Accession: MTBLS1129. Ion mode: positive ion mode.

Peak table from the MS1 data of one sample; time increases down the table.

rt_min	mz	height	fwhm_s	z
1.87	355.038	9.8e3	2	2
1.87	542.067	9.7e3	2	1
1.87	630.081	8.3e3	2	1
1.87	653.109	7.6e3	2	-
1.87	112.050	6.9e3	3	-
1.88	413.200	7.5e3	3	1
1.88	153.040	1.2e4	2	-
1.88	152.056	9.8e3	3	-
1.88	236.070	8.5e3	4	-
1.88	354.030	5.7e3	2	-
1.89	307.064	6.4e3	2	-
1.89	479.580	8.2e3	2	2
1.90	310.176	1.5e4	6	1
1.91	149.058	2.8e4	3	1
1.91	263.071	1.8e4	3	1
1.91	188.067	9.0e3	2	-
1.91	654.094	7.4e3	2	1
1.91	245.058	7.0e3	3	-
1.91	233.552	5.6e3	2	-
1.91	250.038	7.3e4	3	1
1.91	369.110	4.8e4	2	1
1.91	95.049	4.8e4	2	1
1.91	118.065	4.0e4	2	-
1.91	120.336	3.2e4	2	-
1.91	102.046	1.8e4	2	-
1.91	267.029	1.8e4	3	-
1.91	333.990	1.6e4	3	1
1.91	572.137	1.5e4	2	-
1.91	91.054	1.5e4	2	1
1.91	119.072	1.4e4	2	-
1.91	204.033	1.3e4	2	1
1.91	131.049	1.2e4	1	-
1.91	302.001	1.2e4	3	-
1.91	234.059	1.0e4	3	1
1.91	453.063	1.0e4	2	1
1.91	93.070	8.9e3	2	-
1.91	77.039	8.1e3	2	-
1.91	391.094	7.5e3	2	-
1.91	272.112	7.0e3	3	-
1.91	388.084	5.5e3	2	2
1.91	351.999	5.3e3	3	1
1.91	534.188	5.3e3	2	1
1.92	272.109	6.6e3	2	-
1.92	281.113	7.0e3	2	-
1.92	279.092	6.9e3	47	-
1.93	573.144	1.0e4	2	1
1.93	306.049	9.0e3	2	-
1.93	173.164	7.8e3	2	-
1.94	320.096	2.3e4	2	1
1.94	462.102	5.5e3	3	1
1.94	367.151	1.4e4	2	1
1.95	236.073	6.9e3	9	-
1.96	459.600	5.7e3	2	-
1.97	240.102	3.4e4	2	1
1.97	262.083	1.1e4	2	-
1.97	488.235	5.3e4	2	1
1.97	250.093	1.9e4	2	1
1.97	342.166	1.9e4	2	1
1.97	136.062	1.1e4	3	-
1.98	574.127	2.1e4	2	1
1.98	306.543	8.1e3	2	-
1.98	299.082	6.1e3	2	2
1.98	310.129	1.3e4	3	1
1.98	305.085	7.1e3	2	1
1.99	173.164	8.2e3	2	1
2.01	364.873	3.4e4	2	3
2.01	546.807	9.4e3	2	2
2.02	232.929	9.0e4	1	-
2.02	298.044	6.4e4	1	-
2.02	279.095	5.1e4	3	1
2.02	362.887	2.6e4	2	-
2.02	88.953	2.0e4	2	-
2.02	318.877	1.1e4	1	-
2.02	188.919	9.9e3	1	-
2.02	231.908	7.3e3	28	-
2.02	77.039	7.1e3	3	-
2.06	173.164	8.8e3	2	1
2.06	273.058	5.4e3	2	-
2.06	472.241	9.0e3	2	1
2.07	202.014	7.6e3	114	-
2.08	295.129	1.2e4	2	1
2.08	360.201	8.4e3	2	3
2.09	290.159	2.2e4	2	1
2.11	220.117	2.4e4	2	1
2.11	218.109	1.6e4	2	1
2.11	281.147	1.1e4	2	1
2.11	217.258	6.6e3	2	-
2.11	242.100	6.3e3	2	-
2.11	195.123	5.4e3	2	-
2.13	231.141	1.2e4	2	-
2.15	384.114	2.4e4	2	1
2.15	118.123	7.5e3	22	-
2.15	279.096	6.1e3	2	-
2.16	272.936	7.5e3	5	-
2.16	450.261	5.3e3	2	2
2.16	247.128	7.7e3	2	-
2.17	245.647	7.8e3	2	-
2.18	236.073	5.3e3	5	-
2.18	232.154	1.4e4	2	-
2.18	272.933	7.8e3	2	-
